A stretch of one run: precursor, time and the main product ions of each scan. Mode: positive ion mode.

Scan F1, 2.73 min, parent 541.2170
189.0766:10 191.0909:10 192.1006:14 204.1008:56 205.1034:13 206.1175:23 231.1267:10 232.1328:9 243.0995:16 259.1212:14 274.1421:100 275.1447:19 525.1716:10 541.2173:75

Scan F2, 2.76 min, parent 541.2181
160.0732:7 189.0780:8 191.0928:7 192.1007:9 204.1007:36 205.1041:8 206.0805:7 211.0743:6 243.1000:15 259.1187:6 273.1605:6 274.1426:100 275.1471:14 541.2181:66

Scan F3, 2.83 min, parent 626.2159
160.0751:14 204.1012:37 218.1182:19 274.1436:23 364.1152:14 421.1742:57 422.1042:19 422.1793:24 452.1353:24 453.1468:42 479.2181:24 568.1740:100 569.1783:24 626.2150:79

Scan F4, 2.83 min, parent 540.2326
161.0842:8 191.0944:12 204.1005:24 230.0817:9 232.0949:8 256.1335:13 257.1361:12 258.1405:12 260.1310:9 273.1577:75 274.1456:22 483.1802:13 538.2194:10 540.2328:100

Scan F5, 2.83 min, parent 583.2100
187.0736:20 204.0991:50 218.0802:39 218.1155:27 234.1142:32 274.1364:21 296.1062:21 467.1527:22 494.1248:41 525.1687:100 526.1711:33 581.2062:25 581.2812:24 583.2070:81

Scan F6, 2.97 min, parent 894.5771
153.0583:10 190.0837:8 220.1355:6 308.0764:8 338.2041:10 339.2136:6 409.2436:21 435.1536:6 570.7404:8 610.2717:8 664.4185:11 680.4274:8 866.5811:8 894.5764:100

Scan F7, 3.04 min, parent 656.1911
147.9258:8 191.0721:6 191.0920:8 204.0951:15 225.0829:8 274.1427:100 275.1453:22 297.1678:8 339.2883:8 343.1139:9 423.2003:9 512.7116:9 554.2299:6 656.1885:9

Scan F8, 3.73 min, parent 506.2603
147.1160:66 149.1284:40 158.0378:50 167.0219:34 185.0409:57 215.1801:57 233.1902:100 263.1200:62 274.1367:33 284.0808:39 325.2367:56 326.2395:47 423.2081:32 498.4927:51

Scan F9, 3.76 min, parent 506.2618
93.0703:48 109.0993:54 117.0691:38 133.0978:49 137.1363:33 161.1423:54 215.1789:74 233.1918:95 234.1913:54 325.2381:100 326.2426:38 480.4603:43 481.5319:47 506.2644:68

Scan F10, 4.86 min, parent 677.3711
219.0586:6 228.0507:5 242.1280:5 299.1896:5 331.2885:4 347.1011:6 362.1164:6 515.3246:25 516.3195:9 577.2411:5 674.3604:7 674.8867:4 677.3689:100

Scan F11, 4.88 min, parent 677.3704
165.0435:5 228.0683:4 274.1448:4 322.2629:4 347.0932:4 348.0967:4 421.1132:4 515.2432:4 515.3163:27 516.3196:13 674.3565:4 674.8601:4 675.3571:6 677.3705:100

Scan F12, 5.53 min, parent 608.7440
402.2130:14 421.2317:11 451.2146:12 465.2289:17 466.2326:17 493.2539:17 494.2697:14 537.2493:15 538.2552:78 539.2546:19 565.2816:27 567.2976:100 567.5240:11 568.2957:22

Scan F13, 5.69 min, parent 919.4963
111.0717:43 209.1202:37 273.1815:38 677.9722:49 789.9879:100 830.2650:38

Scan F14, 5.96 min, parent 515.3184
185.0369:4 311.0629:7 342.8998:5 355.2597:5 429.1365:5 512.3123:3 512.8035:10 515.3169:100

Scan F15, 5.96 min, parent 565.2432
421.2426:8 448.2186:12 464.2323:8 465.2239:10 466.2298:9 477.1932:9 491.2047:8 492.2282:8 493.2607:23 521.2549:13 522.2628:10 536.2081:8 537.2507:9 565.2444:100

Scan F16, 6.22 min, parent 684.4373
237.1648:12 533.6911:19 544.9849:17 597.3221:24 623.4924:19 684.4349:100

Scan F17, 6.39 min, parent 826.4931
109.1035:6 154.0873:6 206.1114:5 245.0994:6 311.0589:4 387.2577:6 439.2961:5 707.4410:8 708.4315:6 764.4048:4 764.4893:6 765.4854:6 808.4878:6 826.4929:100

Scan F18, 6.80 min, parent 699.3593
145.0634:4 147.0475:4 147.0719:6 265.1143:5 499.2762:4 601.1780:4 695.4136:4 696.4081:8 697.4298:7 699.3563:100

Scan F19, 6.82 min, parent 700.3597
249.0434:8 327.0675:8 486.2276:8 662.2206:9 700.3611:100

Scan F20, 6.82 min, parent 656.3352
122.0355:8 256.1201:8 574.5668:9 593.0773:8 637.4007:7 653.3571:6 653.4319:7 653.9191:8 654.1432:8 656.3353:100

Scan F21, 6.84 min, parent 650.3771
103.0231:12 119.0180:13 145.0673:28 147.0478:100 148.0485:10 165.0567:17 189.0952:16 189.1677:9 191.0708:14 193.0632:9 239.0945:21 453.2503:56 454.2472:19 650.3788:48

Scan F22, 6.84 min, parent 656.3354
147.0505:6 191.0711:7 551.2538:6 656.3365:100

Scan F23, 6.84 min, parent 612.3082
147.0454:6 335.2249:11 479.2084:6 494.1641:9 532.2429:8 591.2618:7 609.2729:10 610.2802:12 612.3118:100

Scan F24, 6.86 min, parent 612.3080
93.0703:12 335.1884:11 347.0905:12 407.2247:13 550.2476:17 591.2645:8 592.2548:12 609.2729:12 609.3466:12 612.3067:100

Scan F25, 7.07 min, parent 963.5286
307.2297:19 347.0912:32 535.1617:14 547.2273:17 653.3082:23 712.3268:14 725.3330:17 726.3334:14 767.3818:22 781.4039:19 835.4409:22 836.4512:15 961.5209:17 963.5303:100

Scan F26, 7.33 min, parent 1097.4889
521.2606:4 549.1140:5 549.2479:100 550.2471:51 551.2569:14 1097.4929:4

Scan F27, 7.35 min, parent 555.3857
275.0695:10 552.2610:5 552.3804:9 555.3838:100

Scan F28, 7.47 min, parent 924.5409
145.0876:5 187.1491:5 201.1138:8 231.1039:5 335.2567:7 461.3210:15 474.0925:5 479.3275:5 502.3542:8 583.4394:6 599.4496:8 921.8865:7 922.0119:100 923.0089:32

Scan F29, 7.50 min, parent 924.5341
125.0970:6 193.1434:6 229.1501:7 239.9512:6 269.1696:7 309.2427:14 335.2571:19 461.3154:8 501.3527:8 581.4135:8 677.9718:13 921.9006:13 922.0119:100 923.0156:37

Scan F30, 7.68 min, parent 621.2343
451.2104:77 465.2284:58 466.2313:32 474.2380:31 491.2086:30 492.2115:58 493.2562:60 503.2402:50 521.2538:32 523.2302:45 536.2407:30 538.2552:100 547.2292:29 565.2452:70

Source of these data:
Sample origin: Alcyonacea (coral)
Acquired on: maXis 4G
Preparation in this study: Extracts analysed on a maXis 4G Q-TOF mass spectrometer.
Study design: Extracts of coral samples and some cyanobacterial collections were profiled by LC-MS/MS for a GNPS molecular networking survey.
Material: coral extract
Method: maXis 4G, LC-MS/MS
Project: SIO coral
